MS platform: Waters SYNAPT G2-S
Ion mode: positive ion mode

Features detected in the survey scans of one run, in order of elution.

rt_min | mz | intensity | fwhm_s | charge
9.01 | 374.7493 | 7.0e2 | 21 | -
9.01 | 830.4799 | 6.6e2 | 28 | -
9.01 | 652.5986 | 6.1e2 | 20 | -
9.01 | 559.6206 | 6.1e2 | 20 | -
9.01 | 388.7181 | 5.6e2 | 35 | -
9.01 | 711.5422 | 5.5e2 | 17 | -
9.01 | 620.5864 | 5.4e2 | 21 | -
9.01 | 714.6158 | 5.3e2 | 25 | -
9.01 | 732.5145 | 4.9e2 | 28 | -
9.01 | 712.5470 | 4.7e2 | 32 | -
9.01 | 746.5610 | 4.2e2 | 17 | -
9.01 | 691.5546 | 4.0e2 | 24 | -
9.01 | 470.8011 | 3.8e2 | 25 | -
9.01 | 750.5923 | 3.3e2 | 21 | -
9.09 | 375.2133 | 1.2e3 | 37 | -
9.09 | 344.2061 | 1.1e3 | 28 | -
9.09 | 166.1071 | 1.0e3 | 28 | -
9.09 | 648.5705 | 8.6e2 | 32 | -
9.09 | 762.2276 | 7.0e2 | 40 | -
9.09 | 800.2382 | 6.9e2 | 28 | -
9.09 | 583.6229 | 6.1e2 | 28 | -
9.09 | 587.6047 | 4.9e2 | 25 | -
9.09 | 714.5480 | 3.4e2 | 28 | -
9.15 | 224.1285 | 1.3e3 | 32 | -
9.15 | 277.1043 | 1.3e3 | 52 | -
9.15 | 321.1296 | 1.2e3 | 44 | -
9.15 | 240.2685 | 1.1e3 | 101 | -
9.15 | 351.0995 | 9.4e2 | 33 | -
9.15 | 409.1822 | 8.8e2 | 52 | -
9.15 | 483.2195 | 6.9e2 | 53 | -
9.15 | 230.1571 | 4.9e2 | 28 | -
9.21 | 349.0912 | 5.0e2 | 20 | -
9.21 | 125.0714 | 4.9e2 | 24 | -
9.21 | 351.1403 | 4.8e2 | 25 | -
9.21 | 204.1232 | 4.6e2 | 56 | -
9.21 | 308.1824 | 4.0e2 | 32 | -
9.29 | 429.2387 | 1.4e3 | 28 | -
9.29 | 187.1439 | 1.2e3 | 28 | -
9.29 | 188.1279 | 1.2e3 | 17 | -
9.29 | 279.6857 | 9.7e2 | 33 | -
9.29 | 280.1891 | 8.3e2 | 21 | -
9.29 | 395.1674 | 7.0e2 | 68 | -
9.29 | 357.0657 | 6.8e2 | 61 | -
9.29 | 429.0863 | 6.8e2 | 63 | -
9.29 | 326.3765 | 6.7e2 | 61 | -
9.29 | 721.5029 | 6.6e2 | 15 | -
9.29 | 439.1915 | 6.4e2 | 60 | -
9.29 | 148.0973 | 5.5e2 | 28 | -
9.29 | 457.2705 | 4.7e2 | 69 | -
9.29 | 237.1966 | 4.2e2 | 57 | -
9.29 | 348.3281 | 3.6e2 | 28 | -
9.35 | 114.0917 | 1.5e3 | 17 | -
9.35 | 150.1126 | 9.4e2 | 28 | -
9.35 | 326.3802 | 8.2e2 | 40 | -
9.35 | 215.1395 | 7.2e2 | 24 | -
9.35 | 101.0713 | 6.2e2 | 20 | -
9.35 | 152.1071 | 5.1e2 | 32 | -
9.35 | 214.2527 | 4.4e2 | 96 | -
9.35 | 182.1901 | 4.1e2 | 32 | -
9.35 | 343.0137 | 3.4e2 | 28 | -
9.35 | 225.1589 | 2.7e2 | 21 | -
9.43 | 268.2634 | 1.1e3 | 21 | -
9.43 | 173.1288 | 9.4e2 | 28 | -
9.43 | 116.0708 | 8.3e2 | 20 | -
9.43 | 226.1441 | 7.2e2 | 28 | -
9.43 | 283.1714 | 6.7e2 | 48 | -
9.43 | 503.1048 | 5.8e2 | 85 | -
9.43 | 139.0498 | 4.1e2 | 20 | -
9.43 | 173.0927 | 3.7e2 | 17 | -
9.43 | 354.2839 | 3.6e2 | 45 | -
9.43 | 138.0913 | 3.4e2 | 20 | -
9.43 | 163.0755 | 3.4e2 | 61 | -
9.43 | 101.0597 | 3.0e2 | 28 | -
9.48 | 310.1769 | 8.5e2 | 28 | -
9.48 | 165.9662 | 5.7e2 | 15 | -
9.48 | 483.2155 | 4.7e2 | 56 | -
9.48 | 527.2404 | 3.4e2 | 52 | -
9.56 | 162.0900 | 1.4e3 | 32 | -
9.56 | 162.2672 | 1.2e3 | 25 | -
9.56 | 162.3283 | 1.0e3 | 25 | -
9.56 | 453.1209 | 7.5e2 | 20 | -
9.62 | 162.4520 | 1.4e3 | 25 | -
9.62 | 162.3854 | 1.3e3 | 16 | -
9.62 | 507.0494 | 1.3e3 | 23 | -
9.62 | 162.5669 | 5.5e2 | 20 | -
9.62 | 491.0776 | 4.2e2 | 15 | -
9.62 | 801.2470 | 4.2e2 | 56 | -
9.68 | 162.4722 | 1.2e3 | 25 | -
9.68 | 162.0932 | 1.2e3 | 25 | -
9.68 | 687.2126 | 8.7e2 | 28 | -
9.68 | 152.0710 | 4.8e2 | 28 | -
9.68 | 163.4018 | 2.6e2 | 15 | -
9.76 | 162.3790 | 9.6e2 | 28 | -
9.76 | 162.2108 | 9.0e2 | 20 | -
9.76 | 613.1786 | 7.5e2 | 25 | 1
9.76 | 348.3239 | 5.4e2 | 72 | -
9.76 | 264.1267 | 5.0e2 | 20 | -
9.76 | 343.9924 | 4.5e2 | 41 | -
9.76 | 267.1338 | 4.5e2 | 25 | -
9.76 | 273.1662 | 4.0e2 | 20 | -
9.76 | 520.3318 | 3.3e2 | 48 | -
9.76 | 600.4696 | 2.5e2 | 25 | -
9.82 | 114.0659 | 5.5e2 | 32 | -
9.82 | 777.4177 | 4.4e2 | 25 | -
9.82 | 297.0448 | 3.3e2 | 36 | -
9.82 | 103.0766 | 2.9e2 | 41 | -
9.90 | 248.1492 | 1.1e3 | 52 | -
9.90 | 223.0242 | 3.6e2 | 36 | -
9.90 | 105.0335 | 3.2e2 | 32 | -
9.95 | 262.1292 | 1.1e3 | 16 | -
9.95 | 763.2152 | 1.0e3 | 40 | -
9.95 | 144.1138 | 9.8e2 | 12 | -
9.95 | 178.1072 | 9.7e2 | 37 | -
9.95 | 209.1655 | 7.9e2 | 20 | -
9.95 | 697.8457 | 7.2e2 | 23 | -
9.95 | 417.0361 | 5.9e2 | 25 | -
9.95 | 170.9781 | 5.5e2 | 37 | -
9.95 | 375.0964 | 5.3e2 | 28 | -
9.95 | 280.1747 | 4.8e2 | 33 | -
9.95 | 201.1236 | 4.8e2 | 33 | -
9.95 | 429.2394 | 4.6e2 | 37 | -
9.95 | 371.0623 | 4.3e2 | 32 | -
9.95 | 476.3052 | 4.1e2 | 49 | -
9.95 | 368.4240 | 3.8e2 | 72 | -
10.03 | 224.9864 | 1.1e3 | 17 | -
10.03 | 794.4503 | 9.5e2 | 17 | -
10.03 | 160.0963 | 6.5e2 | 65 | -
10.03 | 109.0756 | 6.3e2 | 37 | -
10.09 | 191.0404 | 1.2e3 | 20 | -
10.09 | 230.1563 | 1.2e3 | 28 | -
10.09 | 186.1064 | 7.9e2 | 48 | -
10.09 | 104.0707 | 7.7e2 | 28 | -
10.09 | 116.0706 | 6.8e2 | 49 | -
10.09 | 380.1527 | 6.0e2 | 24 | -
10.09 | 187.1444 | 5.9e2 | 45 | -
10.09 | 343.2951 | 5.6e2 | 33 | -
10.09 | 209.0115 | 5.1e2 | 20 | -
10.09 | 556.4392 | 4.4e2 | 45 | -
10.09 | 324.3257 | 4.3e2 | 28 | -
10.09 | 219.1877 | 3.7e2 | 48 | -
10.09 | 388.2513 | 3.5e2 | 48 | -
10.15 | 268.2635 | 1.3e3 | 33 | -
10.15 | 173.1286 | 9.9e2 | 37 | -
10.15 | 111.0548 | 7.5e2 | 20 | -
10.15 | 327.2004 | 6.2e2 | 72 | -
10.15 | 322.2117 | 4.5e2 | 40 | -
10.15 | 134.0711 | 4.4e2 | 17 | -
10.15 | 445.2642 | 4.3e2 | 56 | -
10.15 | 764.2134 | 4.0e2 | 97 | -
10.15 | 367.0632 | 4.0e2 | 20 | -
10.15 | 159.1148 | 4.0e2 | 28 | -
10.15 | 210.1849 | 3.8e2 | 37 | -
10.15 | 182.1904 | 3.5e2 | 40 | -
10.15 | 415.2509 | 3.2e2 | 53 | -
10.15 | 149.0603 | 3.2e2 | 37 | -
10.15 | 285.3339 | 2.7e2 | 45 | -
10.15 | 188.1285 | 2.1e2 | 32 | -
10.23 | 356.0692 | 1.2e3 | 118 | -
10.23 | 663.8486 | 1.1e3 | 17 | 2
10.23 | 189.1594 | 1.1e3 | 41 | -
10.23 | 133.0859 | 1.0e3 | 40 | -
10.23 | 184.0905 | 1.0e3 | 40 | -
10.23 | 837.2321 | 9.2e2 | 117 | -
10.23 | 416.0321 | 7.5e2 | 37 | -
10.23 | 230.0961 | 6.9e2 | 37 | -
10.23 | 121.0397 | 6.5e2 | 37 | -
10.23 | 144.0479 | 6.0e2 | 60 | -
10.23 | 682.3813 | 5.8e2 | 17 | -
10.23 | 125.1078 | 4.8e2 | 52 | -
10.23 | 297.1431 | 4.8e2 | 37 | -
10.23 | 139.0505 | 4.7e2 | 37 | -
10.23 | 371.3265 | 4.7e2 | 37 | -
10.23 | 117.0551 | 4.5e2 | 25 | -
10.23 | 309.1881 | 3.9e2 | 37 | -
10.23 | 283.1765 | 3.8e2 | 48 | -
10.23 | 371.1025 | 3.8e2 | 35 | -
10.23 | 311.1750 | 3.7e2 | 32 | -
10.23 | 126.0549 | 3.1e2 | 25 | -
10.23 | 237.2325 | 3.0e2 | 20 | -
10.29 | 196.0970 | 1.5e3 | 17 | -
10.29 | 156.9620 | 1.1e3 | 28 | -
10.29 | 205.0344 | 8.3e2 | 17 | -
10.29 | 255.0906 | 7.1e2 | 25 | -
10.29 | 294.2064 | 5.4e2 | 40 | -
10.29 | 111.0915 | 4.9e2 | 28 | -
10.29 | 127.0732 | 3.9e2 | 21 | -
10.29 | 192.1382 | 3.8e2 | 28 | -
10.29 | 279.6858 | 3.6e2 | 33 | -
10.29 | 172.1334 | 3.5e2 | 40 | -
10.29 | 369.3819 | 3.2e2 | 44 | -
10.29 | 468.3869 | 2.8e2 | 32 | -
10.29 | 173.0933 | 2.8e2 | 28 | -
10.29 | 199.1816 | 2.7e2 | 68 | -
10.37 | 145.0973 | 9.4e2 | 45 | -
10.37 | 326.9651 | 7.3e2 | 110 | -
10.37 | 206.6534 | 6.9e2 | 37 | -
10.37 | 283.0480 | 6.3e2 | 48 | -
10.37 | 323.1956 | 6.1e2 | 32 | -
10.37 | 162.9884 | 5.3e2 | 45 | -
10.37 | 177.0036 | 4.6e2 | 37 | -
